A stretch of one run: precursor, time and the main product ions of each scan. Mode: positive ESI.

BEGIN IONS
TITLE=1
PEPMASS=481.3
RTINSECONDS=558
119.1 6
127.1 10
175.6 7
201.2 6
230.1 6
283.2 7
314.2 7
342.2 7
343.9 6
351.2 6
352.2 7
381.3 14
397.0 6
398.4 7
406.2 6
407.2 13
408.2 14
409.2 6
413.2 6
415.2 6
441.1 9
443.3 12
445.3 6
446.3 6
446.8 7
448.2 8
448.3 100
449.3 37
450.3 24
451.3 8
469.7 6
478.8 7
481.3 62
481.4 6
481.5 7
481.5 17
END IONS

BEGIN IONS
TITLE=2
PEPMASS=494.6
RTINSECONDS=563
115.9 1
159.0 1
165.2 1
180.3 1
189.3 2
199.1 1
220.9 2
226.9 6
235.1 1
243.3 2
288.7 1
288.9 6
289.9 1
313.9 1
315.0 1
326.4 1
345.2 1
347.1 1
347.7 2
381.3 5
385.2 1
391.3 1
412.3 1
413.8 2
424.9 1
451.1 2
474.8 1
475.3 1
476.3 2
491.3 1
494.2 2
494.3 1
494.4 2
494.6 100
494.7 4
495.0 3
END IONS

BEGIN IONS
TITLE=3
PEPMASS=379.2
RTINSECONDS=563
119.1 8
201.6 11
225.2 8
239.4 8
271.5 9
277.2 6
295.2 11
338.1 7
360.8 7
377.2 5
379.1 7
379.2 100
379.3 6
END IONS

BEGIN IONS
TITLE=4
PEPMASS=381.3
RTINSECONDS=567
85.6 6
92.1 5
105.4 7
137.0 4
137.1 5
148.0 6
159.0 7
163.1 7
171.1 5
195.1 6
227.0 5
227.9 4
239.1 6
252.9 4
256.3 5
261.8 5
272.4 5
310.2 6
311.1 5
313.0 6
317.9 5
326.2 4
330.4 5
332.8 6
337.3 8
357.5 5
361.1 6
361.3 7
361.8 8
368.4 5
379.0 4
379.2 100
379.3 10
381.2 5
381.2 6
381.3 37
END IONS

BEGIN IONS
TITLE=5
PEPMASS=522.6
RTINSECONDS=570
159.0 2
184.9 2
185.0 2
220.9 2
226.9 2
251.8 2
252.9 2
265.0 2
305.0 2
308.0 2
317.9 2
322.2 2
337.1 2
359.4 2
386.8 2
388.9 7
395.7 2
399.8 2
410.9 2
416.7 2
429.0 2
438.2 3
453.3 3
466.8 2
467.1 2
468.2 2
470.6 3
473.4 2
479.3 6
480.3 4
489.2 2
489.3 3
489.7 2
501.0 2
519.8 2
522.6 100
END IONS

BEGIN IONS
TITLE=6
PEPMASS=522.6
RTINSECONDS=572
94.1 2
159.0 2
184.9 2
210.1 2
220.2 2
250.6 2
271.3 4
288.9 2
301.2 3
313.2 2
320.9 2
329.2 2
356.2 2
365.1 2
385.3 2
388.8 3
396.0 2
402.1 2
404.5 2
409.9 2
418.8 2
432.9 3
441.3 2
444.5 2
464.5 3
466.3 2
477.8 2
479.3 2
485.0 2
498.5 2
506.0 2
511.6 2
519.6 2
522.3 3
522.4 4
522.6 100
END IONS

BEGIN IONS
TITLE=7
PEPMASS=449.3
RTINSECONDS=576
135.1 6
159.0 7
164.4 5
172.9 5
226.9 11
228.8 5
242.9 10
243.9 8
244.9 5
255.9 5
259.0 5
263.1 5
287.1 5
317.9 7
324.9 7
332.7 6
337.2 18
367.1 8
377.2 9
377.6 5
378.2 6
380.2 7
384.9 7
385.8 6
388.9 6
392.2 31
393.2 73
393.3 11
394.2 15
399.2 6
409.2 6
422.3 6
427.2 6
446.4 5
447.3 18
449.3 100
END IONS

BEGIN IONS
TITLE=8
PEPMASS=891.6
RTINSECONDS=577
51.9 5
119.9 6
159.0 7
166.1 5
226.9 10
278.9 6
288.9 5
298.9 5
336.5 6
382.8 5
385.2 5
391.1 5
393.3 5
398.1 6
401.3 5
408.2 10
409.2 16
410.2 5
421.4 5
432.6 5
437.1 5
450.3 5
465.1 6
465.3 100
465.3 11
466.3 24
466.5 7
467.3 10
468.2 5
609.2 5
619.3 5
823.5 5
834.2 5
845.3 5
888.6 5
891.5 7
END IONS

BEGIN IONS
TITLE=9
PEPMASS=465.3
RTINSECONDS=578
110.0 5
159.0 6
176.0 4
176.9 4
214.1 4
219.1 4
226.9 5
230.4 4
235.1 4
251.1 4
305.0 4
307.1 4
322.2 4
330.9 7
339.1 4
340.2 4
348.7 4
353.1 5
353.3 4
369.9 4
375.8 4
401.5 4
408.2 27
409.2 26
410.2 13
416.7 4
419.7 4
431.8 4
459.2 5
463.1 4
463.2 4
463.3 4
465.2 4
465.3 100
465.5 6
465.7 4
END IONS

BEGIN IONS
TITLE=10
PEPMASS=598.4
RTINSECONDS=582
110.6 7
123.1 5
143.8 5
144.1 5
162.3 5
181.1 5
188.1 5
214.7 6
227.0 10
235.1 7
239.2 5
254.3 5
256.2 5
258.2 5
265.3 8
272.7 6
284.2 5
295.9 5
313.3 38
314.3 14
315.3 5
339.3 11
340.3 8
362.9 5
442.9 5
460.8 6
479.9 5
500.3 5
522.7 6
555.8 5
577.5 10
578.5 7
587.9 5
596.8 6
596.9 8
598.4 100
END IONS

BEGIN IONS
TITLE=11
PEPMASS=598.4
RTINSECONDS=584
68.1 3
91.0 4
154.2 4
191.1 4
196.1 4
201.2 4
210.1 4
226.9 12
242.9 4
273.2 5
308.9 4
311.3 4
313.3 4
326.9 4
336.9 3
339.3 8
343.0 4
362.9 8
419.3 4
424.3 4
430.9 4
431.0 4
449.3 4
481.3 4
498.9 4
513.8 4
577.5 7
577.6 7
595.5 4
595.9 6
596.4 5
596.4 9
596.6 9
598.4 100
598.6 6
598.8 4
END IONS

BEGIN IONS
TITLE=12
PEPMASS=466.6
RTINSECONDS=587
120.8 2
121.2 1
134.9 2
135.1 2
214.3 1
226.9 3
240.3 1
270.2 2
271.3 2
303.0 1
352.8 2
353.0 2
353.3 2
356.9 2
365.1 2
401.2 2
408.2 2
420.3 2
427.5 2
432.3 2
432.8 2
447.7 2
449.7 2
453.5 1
453.9 2
463.3 2
464.2 2
464.3 2
464.4 17
466.3 2
466.3 2
466.4 2
466.5 2
466.5 100
466.6 4
466.8 2
END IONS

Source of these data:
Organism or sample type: Cyanobacteria
MS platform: maXis
Study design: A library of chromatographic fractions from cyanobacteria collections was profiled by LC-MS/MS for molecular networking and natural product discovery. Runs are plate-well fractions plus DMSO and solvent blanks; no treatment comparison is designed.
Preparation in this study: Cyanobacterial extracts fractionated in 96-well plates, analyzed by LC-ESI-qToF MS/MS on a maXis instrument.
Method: LC-ESI-qToF MS/MS, maXis
Data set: Cyanobacteria
